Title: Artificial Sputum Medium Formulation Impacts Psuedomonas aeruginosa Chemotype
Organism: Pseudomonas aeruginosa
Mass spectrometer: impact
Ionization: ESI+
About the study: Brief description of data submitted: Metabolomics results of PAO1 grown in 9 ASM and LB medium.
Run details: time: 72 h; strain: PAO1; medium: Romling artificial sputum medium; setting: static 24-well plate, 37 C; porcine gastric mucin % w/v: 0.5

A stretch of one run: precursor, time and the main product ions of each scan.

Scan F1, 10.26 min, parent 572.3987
260.1636;100 261.1674;19 159.0678;13 175.0618;9
213.1016;6 242.1533;4 268.1690;4 292.1681;4
262.1730;3 185.1088;3

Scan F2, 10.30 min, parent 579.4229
579.4215;100 409.2936;31 381.2653;14 437.3219;13
296.2008;10 391.2880;9 363.2555;9 264.1213;7
382.2711;7 239.1640;7 249.8910;6 335.2147;5
577.3791;5 211.1338;5 300.1456;4 380.3136;4
268.1961;4 405.2971;4 577.4163;4 300.1911;4
410.3017;4 525.8934;4

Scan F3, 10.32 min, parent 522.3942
260.1636;100 268.1692;83 240.1367;21 269.1721;18
261.1652;16 184.0745;5 242.1535;4 183.0676;4
258.1506;3

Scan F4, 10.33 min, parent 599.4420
599.4402;100 269.1645;59 361.2125;17 270.1695;10
313.2745;8 287.1752;7 362.2152;5 314.2789;4
343.2038;3 268.1685;2 241.1696;2

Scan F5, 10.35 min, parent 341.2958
341.2957;100 155.1435;8 188.0718;7 186.2209;6
111.0473;4 100.0798;4 159.0932;4 212.9878;4
120.0436;4 238.0887;4 171.0947;4 183.0640;4
223.9793;4 164.0684;3 209.0768;3 128.1034;3
137.0565;3

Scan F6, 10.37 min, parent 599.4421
599.4437;100 269.1654;71 361.2149;21 313.2743;20
270.1718;15 287.1759;13 343.2021;12 362.2177;11
268.1691;10 244.1332;6 294.1867;6 288.1963;6
260.1672;5 83.0888;5 314.2799;4 241.1706;4
286.1769;4 135.1170;4 245.1397;3 172.0771;3
525.8932;3 109.1005;3

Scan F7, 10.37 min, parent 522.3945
240.1376;100 260.1637;38 241.1410;19 258.1490;14
261.1684;7 184.0749;7 183.0677;6 242.1531;4
259.1527;3

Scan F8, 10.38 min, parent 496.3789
260.1640;100 240.1369;24 261.1701;14 242.1556;7
241.1413;4

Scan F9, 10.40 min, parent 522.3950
240.1375;100 260.1637;52 241.1405;17 258.1484;9
184.0749;6 261.1687;5 183.0680;4 242.1518;4

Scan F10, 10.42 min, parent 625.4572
625.4589;100 269.1639;72 270.1683;20 361.2105;19
339.2936;19 623.0356;19 343.2028;13 287.1765;11
526.9008;8 362.2136;7 525.9023;7 544.9034;7
268.1706;7 527.9011;6 340.2929;6 523.8930;6
72.0789;4 477.0028;4 81.0706;4 478.9862;4
341.2958;4 288.1892;3

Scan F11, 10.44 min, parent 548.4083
268.1676;100 269.1718;23 260.1634;20 284.1621;9
184.0741;5 261.1668;4

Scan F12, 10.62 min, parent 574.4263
294.1852;100 295.1902;29 260.1647;22 572.4846;20
261.1670;6 210.0924;6 574.4210;6 183.0667;6
266.1545;5 296.1974;5 185.0853;4 314.2131;4
286.1733;3 302.1603;3 257.1342;3 267.1602;3

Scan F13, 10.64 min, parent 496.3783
260.1633;100 261.1672;15 232.1322;15 159.0682;3

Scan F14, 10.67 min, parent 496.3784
232.1323;100 260.1649;35 233.1363;19 261.1654;8
286.1795;6

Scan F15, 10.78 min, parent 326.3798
326.3774;100 186.2218;20 184.2090;4 85.0999;4
185.1678;4 121.0682;3 241.1030;3 205.1912;3
187.2274;3 166.0604;3

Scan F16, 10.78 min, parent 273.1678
273.1690;100 159.0724;17 172.0749;9 189.0910;6
182.0868;6 188.0729;6 230.1397;6 149.0715;6
175.0629;6 146.0617;5 118.0663;5 201.0847;5

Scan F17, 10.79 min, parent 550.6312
286.1801;100 550.6290;76 313.1806;75 287.1838;29
288.1917;9 314.1866;8 314.2100;5 268.1701;4
270.1847;4 174.0569;4

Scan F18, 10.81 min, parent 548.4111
286.1803;100 287.1822;25 260.1631;16 288.1956;11
314.2089;4 289.1994;3 174.0525;3 454.2811;3

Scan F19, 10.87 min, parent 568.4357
286.1790;100 304.1901;28 264.2674;23 287.1833;21
568.4347;15 282.2823;5 305.1934;4 265.2714;4

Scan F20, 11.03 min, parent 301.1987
301.1994;100 175.0634;8 299.3578;6 272.1232;6
165.0894;5 170.1912;5 172.0755;5 186.2247;5
188.0704;5 225.1488;5 240.2304;5

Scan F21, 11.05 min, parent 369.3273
369.3266;100 285.8989;10 341.9139;5 287.8912;4
109.9714;2 354.9304;2 367.1826;2 228.2377;2
333.9169;2 355.9334;2 221.1136;2 226.2178;2
343.9139;2 328.3507;2 157.0819;2 194.0060;2
209.0760;2 309.1638;2 103.9558;2 122.0311;2

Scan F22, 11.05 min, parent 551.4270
268.1686;100 269.1723;16 288.1963;10 183.0664;7
270.1862;6 294.1825;6 184.0753;4 313.1761;3

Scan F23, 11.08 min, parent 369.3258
369.3258;100 285.8972;8 159.0936;5 287.8970;4
158.0837;3 343.9087;3 62.9308;3 356.9304;3
171.0918;2 341.9135;2 133.9632;2 291.1273;2
331.9140;2 188.0704;2 326.9209;2 138.0684;1
311.1799;1 143.0576;1 181.0830;1 342.3206;1
332.9181;1 160.0954;1

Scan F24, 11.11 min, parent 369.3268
369.3259;100 341.9115;5 240.2355;4 285.8992;3
354.9315;3 87.0480;3 60.0812;3 288.8957;3
171.0929;2 333.9111;2 158.0838;2 342.9090;2
157.1053;2 343.9126;2 255.0465;2 89.0599;2
223.1315;2 228.1638;2 211.0933;2 323.1794;2
356.9161;2

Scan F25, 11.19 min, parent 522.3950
258.1487;100 260.1632;27 259.1515;21 284.1639;8
158.0607;6 261.1694;6 312.1909;4 235.0973;4
160.0851;4 286.1784;4

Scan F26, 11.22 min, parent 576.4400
294.1840;100 296.1993;46 295.1870;21 312.1934;6
184.0761;5 297.2012;5 183.0664;4 172.0739;4
316.2275;4

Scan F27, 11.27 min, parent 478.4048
478.4049;100 244.1683;21 476.3896;12 242.1554;8
245.1757;3 270.1854;3 369.7646;2 245.1980;2
276.1615;2 476.3426;2 243.1771;2 288.1987;2
108.0764;2 185.0776;1 186.0878;1 69.0719;1
109.1002;1 315.1758;1 251.0501;1 260.1768;1
396.3358;1 84.0894;1

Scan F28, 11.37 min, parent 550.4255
288.1946;100 286.1789;53 289.1975;20 270.1858;19
268.1693;17 287.1833;12 271.1894;4 260.1629;4
269.1703;4 174.0538;3

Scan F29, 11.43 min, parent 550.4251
288.1953;100 289.1988;21 286.1796;8 268.1689;4
260.1644;3 287.1830;3

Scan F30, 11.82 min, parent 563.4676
563.4653;100 561.4104;7 529.8945;6 122.0628;5
483.8941;5 235.1267;5 214.1005;5 417.3066;4
445.2896;4 561.3741;4 523.3281;4

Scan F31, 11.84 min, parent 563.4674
563.4636;100 561.3869;11 561.3472;5 255.1525;5
526.8929;5 300.2224;5 109.1015;4 282.1527;4

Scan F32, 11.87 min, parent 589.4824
589.4779;100 529.8875;12 587.4209;7 361.9433;6
343.9263;5 587.4604;4 357.9132;4 567.0573;4
544.9154;4

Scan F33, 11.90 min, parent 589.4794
589.4786;100 529.8886;11 587.4194;8 587.5468;6
59.0510;5 347.1749;5 356.9257;5 445.8715;5
587.3640;4 296.1734;4 181.0767;4 479.2255;4
260.1630;4 159.1144;4 191.0722;4

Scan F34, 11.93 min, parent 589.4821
589.4822;100 529.8963;14 104.0734;11 585.3492;7
300.9102;6 254.1377;6

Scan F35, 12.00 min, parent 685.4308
685.4296;100 685.5245;6 684.3940;3

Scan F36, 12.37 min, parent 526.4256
288.1970;100 260.1640;48 289.1988;18 261.1669;6
526.4285;4 237.1141;3

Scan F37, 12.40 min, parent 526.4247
288.1941;100 260.1630;49 289.1988;23 261.1687;7
159.0688;3 524.6015;3

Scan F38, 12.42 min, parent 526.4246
288.1942;100 260.1625;39 289.1967;23 261.1652;6
526.4196;4 290.2046;3

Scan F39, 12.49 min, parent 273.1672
273.1669;100 232.0625;20 159.0679;10 165.0756;9
175.0592;8 233.0650;6 102.0912;6 160.0772;6
128.1086;5 234.7337;5 172.0809;5 217.1058;5

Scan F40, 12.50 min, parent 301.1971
301.1975;100 240.2327;14 255.1493;7 117.0744;6
122.0730;6 100.0766;5 186.9925;5 173.9854;5
107.0625;5 175.0583;5 157.0822;5 183.0014;5
159.1172;4 116.0699;4 214.0798;4

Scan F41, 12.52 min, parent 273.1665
273.1682;100 232.0617;55 233.0653;8 172.0784;6
214.0845;5 144.9886;5

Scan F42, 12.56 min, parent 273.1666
232.0604;100 273.1649;53 144.9930;28 233.0708;15
159.0670;6 231.1223;5 132.9885;5 104.9924;5
250.0706;4 132.0152;4 137.0936;4 233.1083;4
163.0030;4 232.0282;4

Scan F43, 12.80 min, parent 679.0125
268.9980;100 186.9943;47 433.0044;11 104.9923;11
269.9991;6 228.9848;4 350.9989;3

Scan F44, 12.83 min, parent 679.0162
268.9982;100 186.9953;49 104.9926;11 433.0052;9
270.0029;7 351.0050;6 188.0011;4 434.0090;4
260.9300;3 271.0024;3 246.9568;3

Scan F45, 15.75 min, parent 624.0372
622.0300;100 540.0101;10
